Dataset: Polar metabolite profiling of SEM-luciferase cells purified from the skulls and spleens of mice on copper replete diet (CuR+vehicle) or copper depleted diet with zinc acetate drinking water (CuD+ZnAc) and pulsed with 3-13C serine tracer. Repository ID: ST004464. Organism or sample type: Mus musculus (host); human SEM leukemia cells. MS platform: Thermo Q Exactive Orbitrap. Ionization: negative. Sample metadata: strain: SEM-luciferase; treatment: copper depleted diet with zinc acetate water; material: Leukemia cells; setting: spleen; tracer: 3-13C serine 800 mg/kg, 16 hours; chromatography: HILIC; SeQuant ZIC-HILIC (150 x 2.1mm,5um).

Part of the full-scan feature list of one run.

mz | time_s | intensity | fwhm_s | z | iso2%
259.034 | 140 | 3.5e5 | 14 | - | -
105.976 | 140 | 2.4e5 | 12 | - | -
668.970 | 140 | 2.1e5 | 15 | - | -
151.052 | 140 | 2.1e5 | 9 | - | -
137.025 | 141 | 7.9e5 | 23 | - | -
213.964 | 141 | 6.2e5 | 8 | - | -
71.890 | 141 | 5.4e5 | 20 | - | -
177.031 | 141 | 4.0e5 | 16 | - | -
182.932 | 141 | 3.2e5 | 10 | - | -
185.987 | 141 | 3.0e5 | 12 | - | -
213.012 | 141 | 2.8e5 | 9 | - | -
71.889 | 141 | 2.7e5 | 25 | - | -
214.001 | 141 | 2.6e5 | 15 | - | -
332.175 | 141 | 2.4e5 | 8 | - | -
143.072 | 142 | 5.0e5 | 35 | - | -
365.990 | 142 | 4.3e5 | 12 | - | -
316.012 | 142 | 4.2e5 | 15 | - | -
182.038 | 142 | 3.7e5 | 15 | - | -
137.061 | 142 | 3.5e5 | 15 | - | -
194.006 | 142 | 3.0e5 | 16 | - | -
742.956 | 142 | 2.0e5 | 9 | - | -
171.999 | 143 | 1.9e6 | 5 | - | -
179.000 | 143 | 1.5e6 | 36 | - | -
249.150 | 143 | 3.8e5 | 23 | - | -
150.998 | 143 | 3.4e5 | 9 | - | -
191.005 | 143 | 3.0e5 | 8 | - | -
408.006 | 143 | 2.9e5 | 10 | - | -
605.972 | 143 | 2.6e5 | 9 | - | -
278.033 | 143 | 2.2e5 | 6 | - | -
353.217 | 143 | 2.0e5 | 10 | - | -
381.982 | 145 | 3.0e6 | 15 | 1 | -
107.037 | 145 | 1.6e6 | 8 | - | -
132.057 | 145 | 1.1e6 | 15 | - | -
364.062 | 145 | 8.5e5 | 14 | - | -
145.052 | 145 | 6.7e5 | 8 | - | -
185.082 | 145 | 5.2e5 | 33 | - | -
346.981 | 145 | 4.4e5 | 23 | - | -
108.022 | 145 | 3.4e5 | 22 | - | -
195.012 | 145 | 3.1e5 | 8 | - | -
290.991 | 145 | 2.8e5 | 18 | - | -
363.013 | 145 | 2.4e5 | 5 | - | -
178.986 | 146 | 1.5e6 | 18 | - | -
182.987 | 146 | 8.5e5 | 13 | - | -
415.009 | 146 | 7.9e5 | 15 | - | -
151.040 | 146 | 5.6e5 | 16 | - | -
348.979 | 146 | 5.0e5 | 20 | 2 | -
114.936 | 146 | 3.2e5 | 15 | - | -
869.579 | 146 | 3.1e5 | 18 | - | -
138.990 | 146 | 3.1e5 | 16 | - | -
119.025 | 146 | 3.0e5 | 7 | - | -
171.012 | 146 | 2.9e5 | 7 | - | -
257.990 | 146 | 2.2e5 | 10 | - | -
123.057 | 146 | 2.1e5 | 9 | - | -
150.990 | 147 | 2.9e6 | 20 | - | -
101.061 | 147 | 1.3e6 | 14 | - | -
154.963 | 147 | 1.2e6 | 8 | - | -
413.943 | 147 | 1.2e6 | 25 | - | -
458.972 | 147 | 3.4e5 | 10 | - | -
371.018 | 147 | 3.2e5 | 13 | - | -
325.168 | 147 | 3.0e5 | 15 | - | -
154.997 | 147 | 2.5e5 | 9 | - | -
337.313 | 147 | 1.9e5 | 8 | - | -
407.003 | 148 | 1.6e6 | 18 | - | -
147.057 | 148 | 6.7e5 | 12 | - | -
224.987 | 148 | 5.6e5 | 29 | - | -
183.013 | 148 | 4.5e5 | 29 | - | -
165.020 | 148 | 4.1e5 | 23 | - | -
148.052 | 148 | 4.0e5 | 8 | - | -
120.057 | 148 | 3.4e5 | 13 | - | -
136.990 | 148 | 2.6e5 | 13 | - | -
110.991 | 149 | 3.4e6 | 7 | - | -
107.992 | 149 | 2.9e6 | 21 | - | -
222.971 | 149 | 5.5e5 | 30 | - | -
446.940 | 149 | 5.0e5 | 9 | - | -
127.004 | 149 | 3.9e5 | 27 | - | -
123.902 | 149 | 3.8e5 | 35 | - | -
210.023 | 149 | 3.7e5 | 10 | - | -
86.025 | 149 | 3.3e5 | 22 | - | -
187.062 | 149 | 3.2e5 | 18 | - | -
473.284 | 149 | 3.2e5 | 8 | - | -
229.145 | 149 | 2.8e5 | 14 | - | -
96.960 | 149 | 2.6e5 | 24 | - | -
132.987 | 149 | 2.5e5 | 18 | - | -
714.511 | 149 | 2.4e5 | 10 | - | -
830.598 | 149 | 2.3e5 | 8 | - | -
121.030 | 150 | 2.4e6 | 6 | - | -
91.022 | 150 | 1.3e6 | 3 | - | -
165.997 | 150 | 8.5e5 | 45 | - | -
310.004 | 150 | 7.5e5 | 8 | - | -
178.051 | 150 | 4.7e5 | 17 | - | -
492.878 | 150 | 3.3e5 | 28 | - | -
293.140 | 150 | 2.7e5 | 14 | - | -
178.984 | 152 | 1.6e6 | 36 | - | -
468.954 | 152 | 1.4e6 | 25 | - | -
122.003 | 152 | 7.2e5 | 35 | - | -
178.979 | 152 | 3.6e5 | 8 | - | -
222.015 | 152 | 3.5e5 | 23 | - | -
183.984 | 152 | 3.3e5 | 13 | - | -
78.011 | 152 | 3.2e5 | 15 | - | -
215.956 | 152 | 1.9e5 | 8 | - | -
128.009 | 153 | 1.2e6 | 12 | - | -
186.114 | 153 | 8.3e5 | 21 | - | -
179.056 | 153 | 6.8e5 | 33 | - | -
113.025 | 153 | 4.8e5 | 18 | - | -
127.015 | 153 | 3.5e5 | 8 | - | -
194.007 | 153 | 3.1e5 | 9 | - | -
126.905 | 153 | 2.9e5 | 14 | - | -
98.967 | 153 | 2.3e5 | 13 | - | -
224.978 | 154 | 3.3e6 | 36 | - | -
91.022 | 154 | 2.2e6 | 9 | - | -
150.998 | 154 | 3.8e5 | 10 | - | -
138.990 | 154 | 3.3e5 | 7 | - | -
80.965 | 155 | 2.2e6 | 37 | - | -
133.995 | 155 | 5.5e5 | 18 | - | -
144.976 | 155 | 3.7e5 | 16 | - | -
399.944 | 156 | 4.1e5 | 10 | - | -
221.155 | 156 | 4.1e5 | 12 | - | -
91.030 | 156 | 3.8e5 | 25 | - | -
235.122 | 156 | 2.7e5 | 12 | - | -
348.998 | 156 | 2.5e5 | 7 | - | -
397.948 | 157 | 2.5e6 | 22 | - | -
322.981 | 157 | 9.2e5 | 12 | - | -
533.993 | 157 | 6.0e5 | 12 | - | -
368.967 | 157 | 6.0e5 | 9 | - | -
137.036 | 157 | 5.6e5 | 41 | - | -
166.985 | 158 | 2.1e6 | 44 | - | -
151.006 | 158 | 1.2e6 | 38 | - | -
194.007 | 158 | 4.2e5 | 7 | - | -
356.977 | 158 | 3.7e5 | 17 | - | -
83.014 | 160 | 3.0e6 | 8 | - | -
129.056 | 160 | 8.2e5 | 16 | - | -
425.005 | 160 | 7.6e5 | 13 | - | -
74.025 | 160 | 4.4e5 | 48 | - | -
130.018 | 160 | 4.3e5 | 36 | - | -
154.967 | 160 | 4.3e5 | 5 | - | -
174.998 | 160 | 3.9e5 | 30 | - | -
461.909 | 161 | 1.7e6 | 21 | - | -
490.883 | 161 | 1.6e6 | 37 | - | -
449.971 | 161 | 1.1e6 | 30 | - | -
135.003 | 161 | 7.5e5 | 37 | - | -
237.125 | 161 | 3.6e5 | 8 | - | -
392.987 | 162 | 1.3e6 | 15 | - | -
179.992 | 162 | 1.3e6 | 39 | - | -
200.003 | 162 | 9.4e5 | 16 | - | -
111.009 | 163 | 1.2e6 | 29 | - | -
133.017 | 163 | 6.7e5 | 36 | - | -
84.009 | 163 | 5.5e5 | 20 | - | -
225.982 | 163 | 4.0e5 | 30 | - | -
173.083 | 163 | 3.3e5 | 15 | - | -
106.041 | 164 | 2.7e6 | 8 | - | -
120.009 | 164 | 2.1e6 | 39 | - | -
209.003 | 164 | 1.6e6 | 6 | - | -
140.982 | 164 | 1.5e6 | 10 | - | -
132.057 | 164 | 1.4e6 | 7 | - | -
138.002 | 164 | 1.0e6 | 9 | - | -
163.063 | 164 | 9.5e5 | 6 | - | -
171.068 | 164 | 8.5e5 | 9 | - | -
172.958 | 164 | 8.2e5 | 25 | - | -
179.976 | 164 | 6.6e5 | 28 | - | -
118.030 | 164 | 5.4e5 | 9 | - | -
148.052 | 164 | 5.3e5 | 8 | - | -
367.972 | 165 | 2.2e6 | 17 | - | -
179.989 | 165 | 1.2e6 | 40 | - | -
148.024 | 165 | 9.3e5 | 43 | - | -
121.983 | 165 | 9.0e5 | 37 | - | -
462.902 | 165 | 8.2e5 | 15 | - | -
177.997 | 165 | 7.6e5 | 18 | - | -
178.928 | 165 | 4.4e5 | 27 | - | -
260.923 | 167 | 3.3e6 | 24 | - | -
169.988 | 167 | 1.6e6 | 6 | - | -
151.998 | 167 | 8.2e5 | 33 | - | -
340.954 | 168 | 3.1e6 | 24 | - | -
442.933 | 168 | 1.2e6 | 21 | - | -
183.067 | 168 | 7.9e5 | 10 | - | -
456.940 | 168 | 7.2e5 | 9 | - | -
165.989 | 168 | 5.1e5 | 18 | - | -
430.929 | 169 | 2.5e6 | 20 | - | -
96.999 | 169 | 1.5e6 | 21 | - | -
276.981 | 169 | 1.2e6 | 7 | - | -
97.983 | 169 | 1.2e6 | 15 | - | -
186.966 | 169 | 1.0e6 | 9 | - | -
106.736 | 169 | 7.5e5 | 13 | - | -
105.976 | 169 | 7.5e5 | 7 | - | -
301.996 | 169 | 7.4e5 | 15 | - | -
162.993 | 169 | 6.3e5 | 35 | - | -
173.018 | 169 | 6.2e5 | 13 | - | -
89.999 | 169 | 5.9e5 | 14 | - | -
130.931 | 169 | 5.1e5 | 39 | - | -
150.986 | 170 | 3.0e6 | 24 | - | -
199.949 | 170 | 2.5e6 | 22 | - | -
139.964 | 170 | 1.9e6 | 24 | - | -
216.934 | 170 | 1.4e6 | 20 | - | -
107.014 | 170 | 1.0e6 | 13 | - | -
290.980 | 171 | 2.4e6 | 18 | - | -
125.012 | 171 | 1.5e6 | 16 | - | -
335.948 | 171 | 1.2e6 | 13 | - | -
383.966 | 171 | 1.1e6 | 14 | - | -
183.971 | 171 | 1.1e6 | 10 | - | -
213.963 | 171 | 1.0e6 | 10 | - | -
152.982 | 171 | 9.0e5 | 7 | - | -
